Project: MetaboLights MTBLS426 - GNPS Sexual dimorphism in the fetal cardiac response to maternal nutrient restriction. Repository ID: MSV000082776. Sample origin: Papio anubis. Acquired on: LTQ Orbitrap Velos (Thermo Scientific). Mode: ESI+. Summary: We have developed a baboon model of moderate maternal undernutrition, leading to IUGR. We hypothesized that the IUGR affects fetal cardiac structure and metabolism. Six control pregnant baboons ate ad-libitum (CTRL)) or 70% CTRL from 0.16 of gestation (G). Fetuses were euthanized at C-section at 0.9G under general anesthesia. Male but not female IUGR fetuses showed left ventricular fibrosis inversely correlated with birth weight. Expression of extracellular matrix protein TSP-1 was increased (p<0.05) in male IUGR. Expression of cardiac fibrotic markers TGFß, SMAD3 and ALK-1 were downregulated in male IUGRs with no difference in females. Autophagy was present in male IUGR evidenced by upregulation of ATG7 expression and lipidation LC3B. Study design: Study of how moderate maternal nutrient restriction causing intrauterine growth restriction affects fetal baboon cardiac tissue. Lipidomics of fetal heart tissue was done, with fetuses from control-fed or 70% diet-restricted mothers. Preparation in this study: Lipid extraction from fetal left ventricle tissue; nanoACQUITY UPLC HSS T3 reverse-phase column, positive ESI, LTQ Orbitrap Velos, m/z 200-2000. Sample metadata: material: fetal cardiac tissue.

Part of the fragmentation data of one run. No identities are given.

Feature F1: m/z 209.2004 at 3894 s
100.139, 9
149.065, 27
151.180, 15
152.154, 10
165.176, 6
167.111, 13
167.969, 7
173.140, 7
182.198, 13
191.185, 100

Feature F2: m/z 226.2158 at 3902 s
86.039, 17
136.033, 11
140.178, 11
155.163, 19
166.005, 90
183.080, 9
184.065, 21
185.065, 16
208.086, 100
208.789, 29

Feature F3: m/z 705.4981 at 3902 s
184.073, 5
327.078, 22
335.218, 4
336.222, 3
453.218, 59
579.359, 100
705.498, 84

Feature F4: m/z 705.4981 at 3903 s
327.059, 2
453.236, 15
579.440, 100
580.446, 18
647.628, 5
687.702, 3

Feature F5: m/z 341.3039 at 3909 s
81.098, 31
95.091, 32
97.074, 35
109.122, 33
111.121, 24
123.043, 29
137.109, 23
249.310, 23
267.214, 59
285.306, 100

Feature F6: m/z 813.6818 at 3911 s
184.025, 100
650.870, 3
753.878, 6
754.836, 5
777.757, 3
794.939, 5
795.853, 25
796.473, 3

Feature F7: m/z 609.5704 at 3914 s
137.087, 13
138.127, 5
151.162, 10
153.201, 7
165.100, 6
249.229, 18
267.238, 100
268.283, 85
325.391, 6
591.577, 13

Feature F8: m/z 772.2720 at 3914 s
149.045, 35
184.073, 100
221.084, 88
225.043, 43
239.095, 34
281.051, 29
295.103, 37
299.061, 26
355.070, 11
369.121, 20

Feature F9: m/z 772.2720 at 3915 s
184.002, 20
206.965, 12
221.024, 67
224.941, 11
238.968, 11
281.037, 18
295.071, 67
369.138, 100
443.095, 16
755.262, 29

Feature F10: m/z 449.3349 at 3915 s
109.101, 37
110.143, 26
120.941, 28
135.119, 24
149.022, 100
150.026, 74
257.008, 26
285.789, 28

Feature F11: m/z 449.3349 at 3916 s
85.109, 18
141.069, 58
142.119, 31
143.146, 24
290.187, 72
291.222, 56
308.267, 23
309.307, 41
431.434, 100
432.451, 22

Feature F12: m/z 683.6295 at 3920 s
383.386, 28
384.347, 43
409.472, 14
410.350, 34
429.124, 23
577.924, 13
578.661, 56
625.817, 10
665.704, 100
666.721, 25

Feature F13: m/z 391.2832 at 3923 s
71.076, 14
113.051, 23
148.961, 100
166.987, 25
261.164, 13
279.180, 86
373.374, 5

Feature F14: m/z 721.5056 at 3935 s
183.974, 43
483.584, 28
580.584, 30
594.596, 32
606.872, 43
623.646, 53
685.831, 34
702.875, 36
703.751, 100
704.714, 40

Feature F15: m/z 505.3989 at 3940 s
417.410, 7
445.428, 21
459.512, 6
461.547, 6
476.671, 6
486.857, 9
487.591, 100
488.433, 13
496.122, 17
497.152, 24

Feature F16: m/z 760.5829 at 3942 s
183.989, 100
184.971, 2
702.762, 3
724.492, 2
742.007, 4
742.810, 9
743.689, 12

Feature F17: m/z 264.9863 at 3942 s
221.992, 4
222.977, 100
223.978, 70
224.979, 18
264.987, 78

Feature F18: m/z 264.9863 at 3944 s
123.094, 17
132.175, 15
133.150, 21
165.112, 8
177.215, 12
206.130, 9
209.225, 9
233.217, 7
237.155, 7
247.263, 100

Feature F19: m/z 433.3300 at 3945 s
85.114, 39
126.990, 55
141.061, 55
275.136, 65
289.159, 100
293.253, 24
307.244, 27
320.974, 24
415.382, 42
416.364, 40

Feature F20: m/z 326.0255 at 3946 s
221.122, 24
225.276, 26
249.252, 18
266.010, 100
267.137, 64
281.229, 18
283.235, 33
307.313, 76
309.196, 61
318.330, 18

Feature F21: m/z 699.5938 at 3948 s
269.231, 5
357.296, 49
375.279, 14
385.352, 2
429.352, 100
447.438, 2
681.613, 36

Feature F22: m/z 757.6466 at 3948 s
573.606, 2
697.137, 2
697.762, 9
698.701, 10
699.785, 100
738.944, 3
739.881, 13

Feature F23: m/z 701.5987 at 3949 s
357.337, 34
358.356, 44
359.366, 40
376.398, 13
377.335, 10
429.389, 49
430.412, 95
431.393, 100
682.703, 38
683.696, 67

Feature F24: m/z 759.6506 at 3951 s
184.053, 100
185.068, 6
430.249, 6
605.787, 7
673.119, 6
699.443, 14
700.759, 21
701.792, 83
723.898, 9
741.807, 76

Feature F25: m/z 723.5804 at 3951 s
127.080, 3
164.076, 3
345.030, 3
347.291, 6
396.265, 4
397.274, 85
398.277, 100
399.275, 33
435.222, 3
723.585, 8

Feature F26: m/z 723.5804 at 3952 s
397.369, 77
398.377, 100
399.343, 62
400.393, 3
625.744, 3
706.772, 2

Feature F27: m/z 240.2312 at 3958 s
155.004, 17
180.197, 37
181.150, 88
181.977, 69
185.135, 17
194.181, 24
197.849, 26
199.034, 17
222.096, 100
223.160, 32

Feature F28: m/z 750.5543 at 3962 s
364.396, 26
387.456, 20
390.375, 89
609.684, 29
626.767, 100
690.742, 23
692.687, 16
715.660, 29
732.812, 83
733.686, 49

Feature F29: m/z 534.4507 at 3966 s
312.384, 9
446.268, 15
447.427, 12
448.992, 10
474.335, 18
491.651, 10
492.531, 9
516.545, 100
517.550, 66
525.716, 17

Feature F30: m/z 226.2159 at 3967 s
100.107, 8
152.115, 7
166.061, 100
167.095, 12
168.037, 6
184.061, 8
185.051, 15
193.229, 11
208.179, 14
209.186, 20

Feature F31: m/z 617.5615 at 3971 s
365.287, 100
477.464, 5
557.582, 10
559.569, 8
571.846, 3
581.569, 7
589.892, 4
597.009, 4
599.672, 52
600.602, 17

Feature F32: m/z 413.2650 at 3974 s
171.049, 6
189.021, 6
227.152, 3
301.164, 100
302.235, 14
325.240, 3
353.304, 9
394.453, 4
395.446, 19
396.270, 3

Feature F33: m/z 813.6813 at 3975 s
184.038, 100
628.837, 4
673.774, 3
753.849, 11
754.899, 9
756.931, 3
771.543, 5
777.939, 4
795.109, 5
795.921, 47

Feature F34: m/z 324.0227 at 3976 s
222.976, 18
264.003, 43
264.987, 100
282.998, 2
306.167, 2

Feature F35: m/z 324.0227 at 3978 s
264.127, 57
265.137, 18
266.255, 22
267.130, 16
268.267, 15
282.959, 13
288.944, 17
305.313, 38
306.335, 100
307.232, 61

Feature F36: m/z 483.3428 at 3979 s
329.332, 17
343.293, 14
409.295, 11
422.485, 17
423.409, 34
437.481, 13
447.461, 11
465.511, 100
466.444, 71
475.150, 31

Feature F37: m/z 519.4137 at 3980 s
393.447, 6
445.450, 16
459.449, 14
461.374, 11
473.544, 12
477.766, 9
491.774, 11
501.576, 100
502.395, 16
511.060, 11

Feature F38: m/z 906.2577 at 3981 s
149.045, 44
221.084, 67
225.042, 38
281.051, 45
285.009, 32
299.061, 40
341.017, 69
355.069, 100
359.028, 70
429.088, 32

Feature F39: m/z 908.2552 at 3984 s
149.045, 78
221.084, 100
225.042, 60
281.050, 55
299.061, 42
341.017, 76
355.069, 89
356.070, 43
357.067, 47
359.028, 80

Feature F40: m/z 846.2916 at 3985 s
149.045, 46
207.032, 13
221.084, 100
225.042, 69
239.095, 39
281.051, 35
295.103, 25
299.061, 32
355.069, 12
369.121, 9

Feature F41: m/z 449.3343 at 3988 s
141.123, 40
142.118, 41
289.127, 19
290.192, 53
291.291, 37
308.246, 18
309.333, 30
389.168, 21
419.453, 15
431.509, 100

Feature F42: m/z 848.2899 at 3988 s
149.045, 60
221.084, 100
222.085, 24
223.080, 25
225.043, 81
226.043, 18
239.095, 41
281.051, 29
295.103, 20
299.061, 27

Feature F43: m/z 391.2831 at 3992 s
113.053, 23
148.938, 100
166.947, 23
261.087, 12
279.111, 81
373.356, 5

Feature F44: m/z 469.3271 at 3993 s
329.188, 100
330.281, 11
337.309, 5
354.145, 5
409.293, 37
411.316, 7
450.303, 9
451.350, 65
452.397, 47
460.544, 5

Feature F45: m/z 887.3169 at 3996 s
506.478, 15
602.204, 15
802.774, 19
826.648, 38
827.681, 52
828.978, 31
851.955, 19
857.685, 21
868.831, 80
869.846, 100

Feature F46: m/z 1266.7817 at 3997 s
339.398, 26
423.445, 32
553.678, 22
924.053, 24
1014.155, 30
1181.928, 56
1184.187, 23
1231.434, 23
1248.483, 100
1249.337, 59

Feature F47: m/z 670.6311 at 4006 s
283.304, 17
425.498, 16
523.691, 15
565.721, 17
610.609, 15
611.791, 19
627.490, 14
635.274, 18
652.730, 100
653.740, 56

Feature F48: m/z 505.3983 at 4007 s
109.101, 100
110.969, 48
113.105, 58
173.838, 63
180.945, 55
185.039, 52
191.901, 52
248.993, 57
300.902, 55

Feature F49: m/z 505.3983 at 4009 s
386.839, 9
417.427, 10
421.475, 8
445.358, 29
447.483, 9
460.988, 8
474.319, 8
486.838, 21
487.713, 100
497.141, 23

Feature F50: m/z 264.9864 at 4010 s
221.992, 5
222.976, 100
223.978, 70
224.979, 18
264.987, 75

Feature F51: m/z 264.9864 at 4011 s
132.111, 24
137.073, 12
163.166, 9
191.184, 10
193.177, 9
206.209, 8
208.217, 10
221.124, 9
236.272, 10
247.214, 100

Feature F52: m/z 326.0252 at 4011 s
222.994, 3
223.978, 5
224.979, 37
266.005, 40
266.989, 100

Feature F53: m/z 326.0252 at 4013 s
173.100, 10
179.091, 10
265.978, 100
266.975, 39
281.341, 13
284.237, 21
303.098, 13
307.284, 18
308.193, 62
309.225, 39

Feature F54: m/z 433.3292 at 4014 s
99.129, 19
127.073, 66
141.060, 57
149.047, 23
275.125, 100
289.168, 70
293.317, 29
307.271, 23
320.961, 29
415.481, 37

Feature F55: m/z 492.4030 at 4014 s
144.052, 18
186.840, 20
270.242, 100
283.873, 19
287.183, 20
424.941, 20

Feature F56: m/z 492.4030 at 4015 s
270.300, 16
410.478, 9
432.411, 29
433.354, 9
434.518, 8
447.396, 100
456.467, 8
474.530, 73
475.347, 36
483.398, 9

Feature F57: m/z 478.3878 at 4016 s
95.085, 100
157.006, 85
183.015, 88
191.960, 82
354.741, 85
415.271, 87

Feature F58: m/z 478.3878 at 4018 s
348.392, 10
418.468, 27
419.327, 35
420.421, 11
433.514, 22
443.401, 11
459.553, 12
460.532, 100
461.554, 67
470.209, 16

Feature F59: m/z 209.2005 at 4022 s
71.038, 4
123.102, 4
139.142, 5
149.151, 52
163.213, 7
167.089, 35
168.021, 23
191.095, 100
192.221, 13
209.199, 6

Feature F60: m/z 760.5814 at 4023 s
183.977, 100
184.950, 3
504.327, 4
505.180, 3
509.353, 4
700.861, 3
724.872, 3
741.876, 3
742.770, 17
743.650, 9
